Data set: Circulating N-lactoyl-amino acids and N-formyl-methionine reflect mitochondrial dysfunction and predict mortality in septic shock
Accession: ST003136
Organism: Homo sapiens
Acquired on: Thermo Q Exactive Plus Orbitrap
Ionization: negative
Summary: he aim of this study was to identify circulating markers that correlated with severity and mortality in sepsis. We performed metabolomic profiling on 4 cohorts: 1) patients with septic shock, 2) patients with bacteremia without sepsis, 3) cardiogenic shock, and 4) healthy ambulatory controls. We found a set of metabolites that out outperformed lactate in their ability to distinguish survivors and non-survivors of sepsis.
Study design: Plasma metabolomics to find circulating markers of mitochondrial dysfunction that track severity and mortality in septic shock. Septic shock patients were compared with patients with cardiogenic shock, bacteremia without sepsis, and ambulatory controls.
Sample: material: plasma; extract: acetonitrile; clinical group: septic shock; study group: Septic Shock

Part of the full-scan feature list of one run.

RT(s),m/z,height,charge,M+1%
635,278.932,4.4e4,-,-
643,360.935,3.4e4,-,-
646,155.002,8.9e5,-,-
650,247.990,5.3e4,-,-
658,146.966,4.0e4,-,-
667,380.935,4.5e4,-,-
668,260.976,1.7e5,-,-
669,178.973,4.5e5,-,-
669,122.025,8.7e4,-,-
672,156.991,5.0e5,-,-
673,256.950,4.7e4,-,-
675,305.023,1.0e5,-,-
681,194.947,6.9e4,-,-
685,246.950,4.2e4,-,-
687,174.947,2.7e5,-,-
695,387.027,3.7e4,-,-
697,216.929,8.2e4,-,-
699,191.011,3.1e4,-,-
701,176.936,3.2e4,-,-
732,105.047,4.8e4,-,-
736,191.029,3.1e4,-,-
739,191.013,3.3e4,-,-
750,191.011,3.6e4,-,-
751,191.029,3.1e4,-,-
762,172.951,3.1e4,-,-
775,116.972,3.6e4,-,-
783,173.958,3.9e5,-,-
794,173.957,4.0e5,-,-
796,116.972,3.2e4,-,-
798,91.030,1.0e5,-,-
802,255.881,6.8e4,-,-
802,274.891,3.1e4,-,-
803,284.920,6.4e4,-,-
803,116.972,3.1e4,-,-
804,194.896,3.5e4,-,-
804,191.011,3.2e4,-,-
806,351.870,3.6e4,-,-
807,143.916,2.0e5,-,-
807,273.891,1.6e5,-,-
807,195.913,3.7e4,-,-
808,135.030,4.8e4,-,-
810,99.926,1.0e5,-,-
812,252.924,8.6e4,-,-
812,191.012,3.1e4,-,-
819,270.889,5.0e4,-,-
819,351.859,3.5e4,-,-
823,234.914,5.8e4,-,-
823,194.898,4.0e4,-,-
824,197.903,3.2e4,-,-
828,350.861,1.6e5,-,-
828,118.927,9.7e4,-,-
828,216.854,3.4e4,-,-
833,156.991,5.0e5,-,-
833,117.929,4.2e5,1,8
833,192.911,3.0e5,-,-
833,196.903,2.4e5,-,-
833,273.883,1.8e5,-,-
833,114.934,1.8e5,-,-
833,87.020,1.0e5,-,-
833,274.881,8.4e4,-,-
833,77.016,4.5e4,-,-
833,176.895,3.3e4,-,-
833,428.838,3.2e4,-,-
836,172.950,3.8e4,-,-
837,232.979,6.3e5,-,-
837,292.946,2.0e5,-,-
837,233.978,6.5e4,1,22
837,234.976,6.2e4,-,-
838,194.898,3.7e4,-,-
844,91.030,1.3e5,-,-
845,199.007,1.1e5,-,-
845,132.020,5.6e4,-,-
846,467.141,6.1e4,1,23
848,293.176,3.7e5,1,19
849,248.973,1.3e5,-,-
849,90.010,1.3e5,-,-
849,143.071,6.1e4,-,-
852,304.928,1.2e5,-,-
852,122.025,1.1e5,-,-
852,370.869,6.1e4,-,-
852,130.061,3.1e4,-,-
853,265.148,1.3e5,-,-
853,199.170,7.0e4,-,-
853,168.981,5.7e4,-,-
854,325.184,1.6e5,1,20
854,115.040,1.6e5,-,-
854,311.169,1.4e5,1,18
854,227.202,8.5e4,-,-
854,241.217,5.5e4,-,-
854,297.153,4.0e4,-,-
854,297.244,3.4e4,-,-
854,229.002,3.3e4,-,-
854,271.228,3.3e4,-,-
856,118.041,1.4e5,-,-
856,220.971,1.2e5,-,-
856,129.056,1.1e5,-,-
856,120.057,7.9e4,-,-
856,124.040,7.9e4,-,-
856,339.200,6.8e4,-,-
856,281.249,6.6e4,-,-
856,116.025,5.8e4,-,-
856,269.249,3.9e4,-,-
857,283.264,7.9e5,1,19
857,173.957,5.6e5,-,-
857,244.961,9.7e4,-,-
857,352.213,9.0e4,1,22
857,130.041,8.5e4,-,-
857,134.047,7.4e4,-,-
857,144.057,5.9e4,-,-
857,94.030,5.5e4,-,-
857,132.057,5.0e4,-,-
857,222.968,4.6e4,-,-
857,157.052,4.5e4,-,-
857,235.122,4.2e4,-,-
857,156.057,3.5e4,-,-
857,221.155,3.2e4,-,-
858,227.005,4.7e5,-,-
858,156.001,7.6e4,-,-
858,142.041,6.5e4,-,-
858,292.192,3.6e4,-,-
863,226.951,3.9e4,-,-
865,391.289,6.2e4,-,-
865,116.972,6.1e4,-,-
865,285.990,5.9e4,-,-
865,135.030,4.0e4,-,-
866,232.925,7.1e5,-,-
866,233.924,1.1e5,-,-
866,155.947,9.7e4,-,-
866,167.983,8.8e4,-,-
866,234.922,7.3e4,-,-
867,105.047,3.1e4,-,-
869,313.931,1.0e5,-,-
869,278.001,4.0e4,-,-
870,262.955,6.4e4,-,-
870,336.964,5.1e4,-,-
870,228.004,5.1e4,-,-
871,116.972,6.9e4,-,-
871,196.984,3.6e4,-,-
873,118.918,1.5e5,-,-
874,246.981,1.3e5,-,-
874,102.064,5.2e4,-,-
875,351.012,3.5e4,-,-
875,286.974,3.3e4,-,-
880,164.012,4.4e4,-,-
882,257.016,4.9e4,-,-
882,184.995,4.2e4,-,-
883,236.953,1.3e5,-,-
883,374.328,7.3e4,1,25
883,248.987,7.1e4,-,-
883,328.984,4.1e4,-,-
883,216.854,3.2e4,-,-
884,313.053,9.3e4,1,22
884,314.929,5.5e4,-,-
886,173.957,6.3e5,-,-
886,276.943,4.1e4,-,-
887,156.944,6.2e4,-,-
887,167.021,5.3e4,-,-
890,116.972,6.9e4,-,-
891,173.957,6.0e5,-,-
891,310.902,2.9e5,-,-
891,254.961,2.4e5,-,-
891,179.038,1.8e5,-,-
891,256.961,1.1e5,-,-
891,311.902,6.0e4,-,-
892,343.995,3.4e5,-,-
892,293.891,5.4e4,-,-
892,198.991,5.1e4,-,-
892,172.950,4.5e4,-,-
892,334.938,4.3e4,-,-
892,312.899,4.0e4,-,-
894,474.842,4.6e4,1,38
894,287.912,4.3e4,-,-
894,128.045,4.2e4,-,-
895,196.994,7.5e5,-,-
895,73.030,5.4e5,-,-
895,336.899,3.9e5,1,24
895,286.912,2.7e5,-,-
895,292.892,2.2e5,-,-
895,250.982,1.2e5,-,-
895,418.902,1.1e5,1,26
895,221.031,7.9e4,-,-
895,197.994,7.5e4,-,-
895,348.935,5.9e4,1,26
895,211.931,5.1e4,-,-
895,364.889,4.3e4,-,-
895,414.876,4.0e4,-,-
895,130.051,3.6e4,-,-
895,294.888,3.2e4,-,-
896,210.932,5.0e5,-,-
896,288.909,1.2e5,-,-
896,335.902,1.0e5,-,-
896,122.025,1.0e5,-,-
896,186.077,4.7e4,-,-
897,396.865,5.5e4,-,-
899,252.979,4.8e4,-,-
900,88.988,1.5e5,-,-
900,209.934,1.3e5,-,-
900,204.971,9.7e4,-,-
900,360.935,4.2e4,-,-
900,268.131,3.7e4,-,-
